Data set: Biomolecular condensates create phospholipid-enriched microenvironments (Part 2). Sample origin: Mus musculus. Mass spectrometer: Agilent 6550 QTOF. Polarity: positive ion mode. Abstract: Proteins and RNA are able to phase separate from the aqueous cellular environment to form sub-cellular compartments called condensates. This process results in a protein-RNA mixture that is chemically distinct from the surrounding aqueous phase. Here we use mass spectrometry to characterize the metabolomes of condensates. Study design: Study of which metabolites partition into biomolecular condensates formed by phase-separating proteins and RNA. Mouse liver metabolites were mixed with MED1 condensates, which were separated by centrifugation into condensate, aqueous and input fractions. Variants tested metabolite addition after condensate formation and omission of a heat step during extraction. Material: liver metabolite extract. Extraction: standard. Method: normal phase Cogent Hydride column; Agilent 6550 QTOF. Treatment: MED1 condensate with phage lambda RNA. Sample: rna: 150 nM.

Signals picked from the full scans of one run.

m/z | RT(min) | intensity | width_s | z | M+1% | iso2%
151.1 | 1.58 | 1.8e4 | 10 | - | - | -
288.2 | 1.58 | 1.8e4 | 8 | - | - | -
199.2 | 1.58 | 1.8e4 | 9 | - | - | -
139.1 | 1.58 | 1.7e4 | 12 | - | - | -
235.2 | 1.58 | 1.7e4 | 11 | - | - | -
155.1 | 1.58 | 1.6e4 | 17 | - | - | -
141.1 | 1.58 | 1.6e4 | 13 | - | - | -
273.2 | 1.58 | 1.6e4 | 10 | - | - | -
101.1 | 1.58 | 1.6e4 | 10 | - | - | -
383.3 | 1.58 | 1.6e4 | 10 | - | - | -
230.2 | 1.58 | 1.5e4 | 14 | - | - | -
260.2 | 1.58 | 1.5e4 | 6 | - | - | -
287.2 | 1.58 | 1.5e4 | 11 | - | - | -
243.2 | 1.58 | 1.2e4 | 8 | - | - | -
560.4 | 1.60 | 3.5e4 | 10 | - | - | -
329.2 | 1.60 | 2.6e4 | 8 | - | - | -
258.2 | 1.60 | 2.3e4 | 14 | - | - | -
290.2 | 1.60 | 1.9e4 | 9 | - | - | -
121.1 | 1.60 | 1.8e4 | 7 | - | - | -
614.4 | 1.60 | 1.7e4 | 5 | - | - | -
287.2 | 1.60 | 1.6e4 | 10 | - | - | -
276.2 | 1.60 | 1.5e4 | 8 | - | - | -
199.2 | 1.60 | 1.4e4 | 6 | - | - | -
658.4 | 1.60 | 1.4e4 | 4 | - | - | -
273.2 | 1.60 | 1.3e4 | 5 | - | - | -
240.2 | 1.62 | 4.9e4 | 6 | - | - | -
347.2 | 1.62 | 2.7e4 | 11 | - | - | -
267.2 | 1.62 | 2.3e4 | 12 | - | - | -
411.3 | 1.62 | 1.1e4 | 12 | - | - | -
193.2 | 1.63 | 4.6e4 | 12 | - | - | -
876.6 | 1.63 | 4.5e4 | 4 | - | - | -
283.1 | 1.63 | 4.3e4 | 10 | - | - | -
401.2 | 1.63 | 4.1e4 | 6 | - | - | -
384.0 | 1.63 | 3.2e4 | 22 | - | - | -
286.2 | 1.63 | 3.1e4 | 9 | - | - | -
934.7 | 1.63 | 3.1e4 | 4 | - | - | -
337.2 | 1.63 | 2.7e4 | 20 | - | - | -
554.4 | 1.63 | 2.6e4 | 4 | - | - | -
288.2 | 1.63 | 1.9e4 | 12 | - | - | -
538.2 | 1.63 | 1.7e4 | 6 | - | - | -
890.6 | 1.65 | 3.7e4 | 4 | - | - | -
272.2 | 1.65 | 3.2e4 | 11 | - | - | -
629.5 | 1.65 | 2.1e4 | 4 | - | - | -
386.3 | 1.65 | 2.0e4 | 13 | - | - | -
437.4 | 1.65 | 2.0e4 | 4 | - | - | -
289.1 | 1.65 | 2.0e4 | 9 | - | - | -
655.3 | 1.65 | 2.0e4 | 14 | - | - | -
457.3 | 1.65 | 1.7e4 | 6 | - | - | -
419.2 | 1.65 | 1.6e4 | 10 | - | - | -
351.2 | 1.67 | 4.1e4 | 4 | - | - | -
510.4 | 1.67 | 2.9e4 | 12 | - | - | -
598.4 | 1.67 | 2.7e4 | 5 | 1 | 40 | -
183.1 | 1.67 | 2.7e4 | 14 | - | - | -
343.2 | 1.67 | 2.6e4 | 9 | - | - | -
359.3 | 1.67 | 2.4e4 | 7 | - | - | -
239.2 | 1.67 | 2.0e4 | 15 | - | - | -
376.3 | 1.67 | 1.4e4 | 4 | - | - | -
580.4 | 1.68 | 4.7e4 | 4 | - | - | -
537.1 | 1.68 | 4.7e4 | 10 | - | - | -
200.2 | 1.68 | 3.5e4 | 4 | - | - | -
430.3 | 1.68 | 2.6e4 | 5 | - | - | -
316.3 | 1.68 | 1.9e4 | 7 | - | - | -
523.1 | 1.68 | 1.1e4 | 4 | - | - | -
688.5 | 1.70 | 4.8e4 | 7 | - | - | -
746.5 | 1.70 | 4.3e4 | 5 | - | - | -
804.6 | 1.70 | 3.7e4 | 4 | - | - | -
306.1 | 1.70 | 3.3e4 | 7 | - | - | -
604.4 | 1.70 | 3.2e4 | 9 | - | - | -
530.2 | 1.70 | 3.2e4 | 6 | - | - | -
554.4 | 1.70 | 2.4e4 | 6 | - | - | -
862.6 | 1.70 | 2.4e4 | 5 | - | - | -
454.4 | 1.70 | 2.3e4 | 5 | - | - | -
520.9 | 1.72 | 4.7e4 | 3 | - | - | -
642.5 | 1.72 | 4.5e4 | 5 | - | - | -
154.0 | 1.72 | 2.9e4 | 4 | - | - | -
446.1 | 1.72 | 2.5e4 | 7 | - | - | -
300.2 | 1.73 | 2.6e4 | 16 | - | - | -
388.3 | 1.75 | 4.7e4 | 5 | - | - | -
432.3 | 1.75 | 3.8e4 | 8 | - | - | -
444.4 | 1.75 | 1.8e4 | 4 | - | - | -
305.1 | 1.76 | 4.7e4 | 4 | - | - | -
776.6 | 1.76 | 3.9e4 | 5 | - | - | -
174.1 | 1.76 | 3.6e4 | 19 | - | - | -
394.4 | 1.76 | 2.8e4 | 23 | - | - | -
834.6 | 1.76 | 2.6e4 | 4 | - | - | -
315.2 | 1.76 | 1.5e4 | 5 | - | - | -
345.1 | 1.78 | 3.0e4 | 13 | - | - | -
686.5 | 1.80 | 4.6e4 | 5 | - | - | -
243.2 | 1.81 | 4.0e4 | 5 | - | - | -
586.4 | 1.81 | 1.9e4 | 4 | - | - | -
192.1 | 1.83 | 4.6e4 | 5 | - | - | -
473.3 | 1.83 | 1.5e4 | 6 | - | - | -
820.6 | 1.85 | 2.4e4 | 5 | - | - | -
343.3 | 1.85 | 2.4e4 | 42 | - | - | -
360.3 | 1.85 | 1.6e4 | 7 | - | - | -
374.3 | 1.86 | 2.7e4 | 7 | - | - | -
100.1 | 1.86 | 1.8e4 | 8 | - | - | -
241.2 | 1.88 | 4.5e4 | 13 | - | - | -
195.1 | 1.88 | 3.0e4 | 5 | - | - | -
762.6 | 1.88 | 2.4e4 | 8 | - | - | -
315.2 | 1.88 | 2.3e4 | 37 | - | - | -
931.2 | 1.88 | 1.7e4 | 7 | - | - | -
223.1 | 1.88 | 1.4e4 | 9 | - | - | -
118.1 | 1.90 | 4.0e4 | 20 | - | - | -
199.1 | 1.90 | 2.3e4 | 34 | - | - | -
730.6 | 1.90 | 2.2e4 | 7 | - | - | -
385.1 | 1.90 | 2.1e4 | 22 | - | - | -
281.2 | 1.90 | 1.9e4 | 41 | - | - | -
448.4 | 1.91 | 4.0e4 | 17 | - | - | -
302.2 | 1.91 | 2.0e4 | 11 | - | - | -
211.2 | 1.91 | 1.9e4 | 43 | - | - | -
372.3 | 1.91 | 1.8e4 | 11 | - | - | -
318.2 | 1.91 | 1.7e4 | 16 | - | - | -
137.1 | 1.91 | 1.5e4 | 30 | - | - | -
279.2 | 1.91 | 1.4e4 | 22 | - | - | -
283.2 | 1.93 | 4.0e4 | 19 | - | - | -
704.5 | 1.93 | 3.0e4 | 19 | - | - | -
476.3 | 1.93 | 2.4e4 | 20 | - | - | -
342.3 | 1.93 | 1.9e4 | 11 | - | - | -
179.1 | 1.93 | 1.5e4 | 32 | - | - | -
708.5 | 1.95 | 4.5e4 | 11 | 1 | 40 | -
286.2 | 1.95 | 1.9e4 | 15 | - | - | -
370.3 | 1.96 | 4.1e4 | 33 | - | - | -
141.1 | 1.96 | 3.4e4 | 7 | - | - | -
195.1 | 1.96 | 3.4e4 | 12 | - | - | -
353.3 | 1.96 | 2.4e4 | 100 | - | - | -
357.3 | 1.96 | 1.9e4 | 37 | - | - | -
230.2 | 1.96 | 1.8e4 | 7 | - | - | -
647.5 | 1.96 | 1.4e4 | 11 | - | - | -
165.1 | 1.96 | 1.4e4 | 19 | - | - | -
242.2 | 1.96 | 1.3e4 | 15 | - | - | -
285.2 | 1.98 | 4.2e4 | 100 | - | - | -
311.3 | 1.98 | 3.4e4 | 18 | - | - | -
267.2 | 1.98 | 2.5e4 | 9 | - | - | -
272.2 | 1.98 | 2.5e4 | 15 | - | - | -
332.2 | 1.98 | 2.4e4 | 79 | - | - | -
237.2 | 1.98 | 2.3e4 | 26 | - | - | -
314.3 | 1.98 | 2.3e4 | 16 | - | - | -
302.2 | 1.98 | 2.1e4 | 10 | - | - | -
371.3 | 1.98 | 1.8e4 | 35 | - | - | -
498.4 | 1.98 | 1.7e4 | 9 | - | - | -
200.1 | 1.98 | 1.6e4 | 17 | - | - | -
193.1 | 1.98 | 1.5e4 | 22 | - | - | -
383.3 | 1.98 | 1.5e4 | 32 | - | - | -
313.2 | 2.00 | 4.0e4 | 114 | - | - | -
419.1 | 2.00 | 2.9e4 | 35 | - | - | -
237.1 | 2.00 | 2.6e4 | 122 | - | - | -
167.1 | 2.00 | 2.4e4 | 102 | - | - | -
223.2 | 2.00 | 2.3e4 | 16 | - | - | -
344.3 | 2.00 | 2.3e4 | 18 | - | - | -
369.3 | 2.00 | 2.1e4 | 42 | - | - | -
342.0 | 2.00 | 2.1e4 | 95 | - | - | -
369.3 | 2.00 | 2.0e4 | 92 | - | - | -
169.1 | 2.00 | 1.8e4 | 39 | - | - | -
274.2 | 2.00 | 1.7e4 | 36 | - | - | -
395.4 | 2.00 | 1.4e4 | 12 | - | - | -
299.2 | 2.01 | 4.8e4 | 108 | - | - | -
492.4 | 2.01 | 3.6e4 | 20 | - | - | -
213.2 | 2.01 | 3.6e4 | 55 | - | - | -
185.1 | 2.01 | 1.7e4 | 34 | - | - | -
353.3 | 2.01 | 1.6e4 | 28 | - | - | -
279.2 | 2.01 | 1.5e4 | 15 | - | - | -
655.3 | 2.01 | 1.4e4 | 26 | - | - | -
371.3 | 2.03 | 2.5e4 | 51 | - | - | -
237.2 | 2.03 | 2.3e4 | 29 | - | - | -
288.2 | 2.03 | 1.7e4 | 34 | - | - | -
381.3 | 2.03 | 1.7e4 | 32 | - | - | -
384.3 | 2.03 | 1.5e4 | 25 | - | - | -
229.2 | 2.03 | 1.5e4 | 34 | - | - | -
397.3 | 2.03 | 1.4e4 | 30 | - | - | -
849.6 | 2.03 | 1.2e4 | 7 | - | - | -
588.4 | 2.05 | 3.8e4 | 10 | 1 | 31 | -
243.2 | 2.05 | 3.2e4 | 46 | - | - | -
355.3 | 2.05 | 2.9e4 | 109 | - | - | -
355.3 | 2.05 | 2.5e4 | 105 | - | - | -
230.2 | 2.05 | 2.5e4 | 8 | - | - | -
370.3 | 2.05 | 2.3e4 | 21 | - | - | -
576.4 | 2.05 | 2.1e4 | 15 | - | - | -
197.1 | 2.05 | 2.1e4 | 42 | - | - | -
302.2 | 2.05 | 2.0e4 | 26 | - | - | -
372.3 | 2.05 | 2.0e4 | 9 | - | - | -
318.2 | 2.05 | 2.0e4 | 28 | - | - | -
287.2 | 2.05 | 1.9e4 | 40 | - | - | -
386.3 | 2.05 | 1.9e4 | 37 | - | - | -
383.4 | 2.05 | 1.9e4 | 34 | - | - | -
906.7 | 2.05 | 1.7e4 | 13 | - | - | -
197.2 | 2.05 | 1.4e4 | 18 | - | - | -
397.4 | 2.05 | 1.4e4 | 22 | - | - | -
346.3 | 2.06 | 2.5e4 | 107 | - | - | -
374.3 | 2.06 | 2.4e4 | 99 | - | - | -
314.3 | 2.06 | 2.3e4 | 7 | - | - | -
316.2 | 2.06 | 2.1e4 | 23 | - | - | -
273.2 | 2.06 | 2.0e4 | 39 | - | - | -
273.2 | 2.06 | 2.0e4 | 65 | - | - | -
291.2 | 2.06 | 2.0e4 | 17 | - | - | -
791.6 | 2.06 | 1.5e4 | 12 | - | - | -
304.2 | 2.06 | 1.3e4 | 10 | - | - | -
398.4 | 2.06 | 1.3e4 | 13 | - | - | -
271.2 | 2.08 | 3.9e4 | 107 | - | - | -
325.3 | 2.08 | 3.5e4 | 42 | - | - | -
287.2 | 2.08 | 2.4e4 | 44 | - | - | -
344.3 | 2.08 | 2.3e4 | 6 | - | - | -
328.3 | 2.08 | 2.2e4 | 4 | - | - | -
260.2 | 2.08 | 2.2e4 | 43 | - | - | -
225.2 | 2.08 | 1.9e4 | 37 | - | - | -
414.4 | 2.08 | 1.5e4 | 24 | - | - | -
265.2 | 2.08 | 1.5e4 | 27 | - | - | -
298.3 | 2.08 | 1.3e4 | 15 | - | - | -
585.5 | 2.08 | 1.2e4 | 6 | - | - | -
530.4 | 2.10 | 4.5e4 | 10 | 1 | 33 | -
327.3 | 2.10 | 4.0e4 | 117 | - | - | -
308.2 | 2.10 | 3.9e4 | 16 | - | - | -
223.2 | 2.10 | 2.6e4 | 91 | - | - | -
372.3 | 2.10 | 2.2e4 | 5 | - | - | -
239.2 | 2.10 | 1.9e4 | 37 | - | - | -
232.2 | 2.10 | 1.7e4 | 36 | - | - | -
367.3 | 2.10 | 1.6e4 | 34 | - | - | -
400.3 | 2.10 | 1.6e4 | 27 | - | - | -
267.2 | 2.10 | 1.5e4 | 20 | - | - | -
411.4 | 2.10 | 1.4e4 | 10 | - | - | -
283.2 | 2.11 | 4.6e4 | 116 | 1 | 28 | -
311.3 | 2.11 | 3.5e4 | 109 | - | - | -
327.3 | 2.11 | 3.5e4 | 114 | - | - | -
385.3 | 2.11 | 2.7e4 | 13 | - | - | -
360.3 | 2.11 | 2.6e4 | 101 | - | - | -
199.1 | 2.11 | 2.4e4 | 57 | - | - | -
325.3 | 2.11 | 2.3e4 | 50 | - | - | -
433.2 | 2.11 | 2.1e4 | 25 | - | - | -
215.1 | 2.11 | 2.0e4 | 39 | - | - | -
270.2 | 2.11 | 1.7e4 | 26 | - | - | -
806.6 | 2.11 | 1.5e4 | 7 | - | - | -
354.2 | 2.11 | 1.3e4 | 20 | - | - | -
472.3 | 2.13 | 4.2e4 | 9 | - | - | -
329.3 | 2.13 | 2.5e4 | 34 | - | - | -
684.6 | 2.13 | 2.1e4 | 15 | - | - | -
402.3 | 2.13 | 1.9e4 | 38 | - | - | -
186.1 | 2.13 | 1.8e4 | 13 | - | - | -
399.3 | 2.13 | 1.2e4 | 10 | - | - | -
245.2 | 2.15 | 2.6e4 | 18 | - | - | -
306.1 | 2.15 | 2.0e4 | 26 | - | - | -
411.4 | 2.15 | 1.3e4 | 11 | - | - | -
227.2 | 2.16 | 4.5e4 | 54 | - | - | -
213.2 | 2.16 | 4.2e4 | 63 | - | - | -
195.1 | 2.16 | 3.4e4 | 19 | - | - | -
315.2 | 2.16 | 3.0e4 | 59 | - | - | -
572.4 | 2.16 | 2.2e4 | 18 | - | - | -
356.3 | 2.16 | 1.9e4 | 17 | - | - | -
276.2 | 2.16 | 1.9e4 | 37 | - | - | -
484.4 | 2.16 | 1.5e4 | 12 | - | - | -
290.2 | 2.16 | 1.3e4 | 18 | - | - | -
173.1 | 2.16 | 1.2e4 | 6 | - | - | -
414.3 | 2.18 | 4.0e4 | 10 | - | - | -
343.3 | 2.18 | 2.3e4 | 55 | - | - | -
748.6 | 2.18 | 2.0e4 | 24 | - | - | -
259.2 | 2.18 | 1.5e4 | 38 | - | - | -
620.4 | 2.19 | 2.3e4 | 17 | - | - | -
656.5 | 2.19 | 1.9e4 | 11 | - | - | -
146.1 | 2.23 | 4.9e4 | 15 | - | - | -
114.1 | 2.23 | 4.5e4 | 19 | - | - | -
301.2 | 2.23 | 3.0e4 | 50 | - | - | -
328.3 | 2.23 | 2.2e4 | 64 | - | - | -
357.3 | 2.23 | 2.1e4 | 29 | - | - | -
156.1 | 2.23 | 1.6e4 | 20 | - | - | -
416.3 | 2.23 | 1.6e4 | 31 | - | - | -
356.3 | 2.24 | 2.4e4 | 22 | - | - | -
344.3 | 2.24 | 2.2e4 | 85 | - | - | -
342.3 | 2.24 | 1.9e4 | 37 | - | - | -
122.1 | 2.24 | 1.7e4 | 31 | - | - | -
629.5 | 2.24 | 1.6e4 | 10 | - | - | -
153.1 | 2.24 | 1.5e4 | 28 | - | - | -
168.0 | 2.24 | 1.4e4 | 10 | - | - | -
752.5 | 2.26 | 3.3e4 | 13 | 1 | 40 | -
632.5 | 2.26 | 2.8e4 | 10 | - | - | -
370.3 | 2.26 | 1.7e4 | 6 | - | - | -
520.3 | 2.26 | 1.7e4 | 14 | - | - | -
218.1 | 2.26 | 1.6e4 | 11 | - | - | -
536.4 | 2.28 | 2.7e4 | 27 | - | - | -
370.3 | 2.28 | 1.5e4 | 9 | - | - | -
113.0 | 2.29 | 3.1e4 | 13 | - | - | -
198.2 | 2.29 | 1.5e4 | 23 | - | - | -
628.5 | 2.31 | 4.0e4 | 20 | - | - | -
574.4 | 2.31 | 3.1e4 | 12 | - | - | -
191.1 | 2.31 | 2.8e4 | 16 | - | - | -
245.2 | 2.33 | 2.9e4 | 18 | - | - | -
372.3 | 2.33 | 1.9e4 | 49 | - | - | -
253.2 | 2.34 | 1.5e4 | 10 | - | - | -
202.1 | 2.36 | 3.1e4 | 65 | - | - | -
249.1 | 2.36 | 1.4e4 | 24 | - | - | -
516.4 | 2.38 | 3.4e4 | 22 | - | - | -
728.6 | 2.38 | 2.8e4 | 19 | - | - | -
212.2 | 2.39 | 3.6e4 | 42 | - | - | -
230.2 | 2.39 | 3.5e4 | 47 | - | - | -
158.1 | 2.39 | 1.7e4 | 10 | - | - | -
300.2 | 2.41 | 2.6e4 | 29 | - | - | -
172.1 | 2.41 | 2.6e4 | 16 | - | - | -
136.1 | 2.41 | 2.4e4 | 33 | - | - | -
185.2 | 2.41 | 1.5e4 | 31 | - | - | -
528.4 | 2.41 | 1.5e4 | 10 | - | - | -
609.1 | 2.43 | 4.5e4 | 104 | - | - | -
700.6 | 2.43 | 2.3e4 | 17 | - | - | -
270.2 | 2.44 | 3.2e4 | 20 | - | - | -
148.0 | 2.48 | 1.7e4 | 11 | - | - | -
400.3 | 2.49 | 2.6e4 | 27 | - | - | -
122.1 | 2.49 | 1.7e4 | 11 | - | - | -
672.5 | 2.51 | 4.3e4 | 17 | 1 | 42 | -
931.2 | 2.51 | 2.0e4 | 46 | - | - | -
902.2 | 2.51 | 1.8e4 | 39 | - | - | -
772.6 | 2.53 | 4.3e4 | 17 | 1 | 48 | -
235.1 | 2.53 | 4.2e4 | 17 | - | - | -
298.2 | 2.53 | 3.0e4 | 16 | - | - | -
538.3 | 2.53 | 2.4e4 | 16 | - | - | -
475.3 | 2.53 | 1.6e4 | 9 | - | - | -
639.1 | 2.53 | 1.4e4 | 15 | - | - | -
676.5 | 2.54 | 1.6e4 | 4 | - | - | -
153.1 | 2.56 | 1.8e4 | 17 | - | - | -
796.5 | 2.58 | 2.7e4 | 9 | - | - | -
618.4 | 2.58 | 1.8e4 | 5 | - | - | -
744.6 | 2.62 | 2.9e4 | 18 | - | - | -
708.5 | 2.64 | 1.9e4 | 13 | - | - | -
560.4 | 2.64 | 1.7e4 | 6 | - | - | -
759.4 | 2.66 | 3.0e4 | 17 | - | - | -
357.3 | 2.66 | 1.7e4 | 9 | - | - | -
203.1 | 2.67 | 1.6e4 | 42 | - | - | -
213.2 | 2.69 | 4.3e4 | 14 | - | - | -
232.2 | 2.69 | 1.8e4 | 19 | - | - | -
198.1 | 2.69 | 1.6e4 | 11 | - | - | -
356.3 | 2.69 | 1.5e4 | 5 | - | - | -
267.2 | 2.71 | 2.5e4 | 76 | - | - | -
86.1 | 2.71 | 2.5e4 | 91 | - | - | -
260.2 | 2.71 | 2.4e4 | 29 | - | - | -
259.2 | 2.71 | 2.1e4 | 88 | - | - | -
351.2 | 2.71 | 1.9e4 | 79 | - | - | -
287.2 | 2.71 | 1.9e4 | 46 | - | - | -
302.2 | 2.71 | 1.7e4 | 28 | - | - | -
370.3 | 2.71 | 1.4e4 | 5 | - | - | -
791.6 | 2.72 | 4.4e4 | 21 | - | - | -
199.1 | 2.72 | 2.3e4 | 52 | - | - | -
300.3 | 2.72 | 2.2e4 | 51 | - | - | -
272.2 | 2.72 | 2.0e4 | 24 | - | - | -
502.4 | 2.72 | 1.8e4 | 5 | - | - | -
388.3 | 2.72 | 1.7e4 | 28 | - | - | -
274.2 | 2.72 | 1.6e4 | 20 | - | - | -
137.1 | 2.72 | 1.6e4 | 6 | - | - | -
391.3 | 2.74 | 3.6e4 | 108 | - | - | -
315.3 | 2.74 | 2.9e4 | 12 | - | - | -
246.2 | 2.74 | 2.6e4 | 30 | - | - | -
216.2 | 2.74 | 2.3e4 | 25 | - | - | -
237.2 | 2.74 | 2.1e4 | 50 | - | - | -
343.3 | 2.74 | 2.1e4 | 22 | - | - | -
239.2 | 2.74 | 1.8e4 | 41 | - | - | -
109.1 | 2.74 | 1.8e4 | 31 | - | - | -
202.1 | 2.74 | 1.8e4 | 15 | - | - | -
297.3 | 2.76 | 4.7e4 | 119 | - | - | -
716.6 | 2.76 | 3.5e4 | 22 | - | - | -
287.2 | 2.76 | 2.5e4 | 42 | - | - | -
111.0 | 2.76 | 2.2e4 | 78 | - | - | -
383.3 | 2.76 | 1.8e4 | 23 | - | - | -
199.2 | 2.77 | 2.5e4 | 61 | - | - | -
225.2 | 2.77 | 2.0e4 | 40 | - | - | -
215.1 | 2.77 | 1.9e4 | 25 | - | - | -
197.1 | 2.77 | 1.8e4 | 34 | - | - | -
249.1 | 2.77 | 1.6e4 | 13 | - | - | -
313.3 | 2.79 | 4.9e4 | 114 | - | - | -
342.2 | 2.79 | 3.8e4 | 26 | - | - | -
419.1 | 2.79 | 2.8e4 | 23 | - | - | -
311.3 | 2.79 | 2.7e4 | 89 | - | - | -
343.3 | 2.79 | 2.5e4 | 15 | - | - | -
253.2 | 2.79 | 2.0e4 | 41 | - | - | -
142.0 | 2.79 | 2.0e4 | 10 | - | - | -
97.1 | 2.79 | 2.0e4 | 22 | - | - | -
251.2 | 2.79 | 1.9e4 | 15 | - | - | -
316.2 | 2.79 | 1.8e4 | 26 | - | - | -
169.1 | 2.79 | 1.8e4 | 22 | - | - | -
258.2 | 2.79 | 1.8e4 | 26 | - | - | -
402.3 | 2.79 | 1.6e4 | 10 | - | - | -
637.3 | 2.79 | 1.6e4 | 17 | - | - | -
297.3 | 2.81 | 4.5e4 | 68 | - | - | -
271.2 | 2.81 | 4.1e4 | 119 | - | - | -
341.3 | 2.81 | 3.5e4 | 114 | - | - | -
121.1 | 2.81 | 3.4e4 | 95 | - | - | -
416.2 | 2.81 | 2.2e4 | 91 | - | - | -
183.1 | 2.81 | 2.1e4 | 34 | - | - | -
273.2 | 2.81 | 2.0e4 | 44 | - | - | -
168.1 | 2.81 | 1.9e4 | 7 | - | - | -
288.2 | 2.81 | 1.6e4 | 12 | - | - | -
353.3 | 2.81 | 1.6e4 | 27 | - | - | -
265.2 | 2.81 | 1.5e4 | 9 | - | - | -
285.2 | 2.82 | 5.0e4 | 105 | - | - | -
816.6 | 2.82 | 4.1e4 | 21 | 1 | 50 | -
301.2 | 2.82 | 2.9e4 | 45 | - | - | -
342.3 | 2.82 | 1.9e4 | 45 | - | - | -
318.2 | 2.82 | 1.7e4 | 23 | - | - | -
356.3 | 2.82 | 1.5e4 | 18 | - | - | -
876.7 | 2.84 | 4.8e4 | 14 | 1 | 48 | -
325.3 | 2.84 | 3.3e4 | 71 | - | - | -
181.1 | 2.84 | 2.8e4 | 111 | - | - | -
854.6 | 2.84 | 2.8e4 | 12 | - | - | -
325.3 | 2.84 | 2.3e4 | 58 | - | - | -
253.2 | 2.84 | 2.2e4 | 86 | - | - | -
276.2 | 2.84 | 2.1e4 | 43 | - | - | -
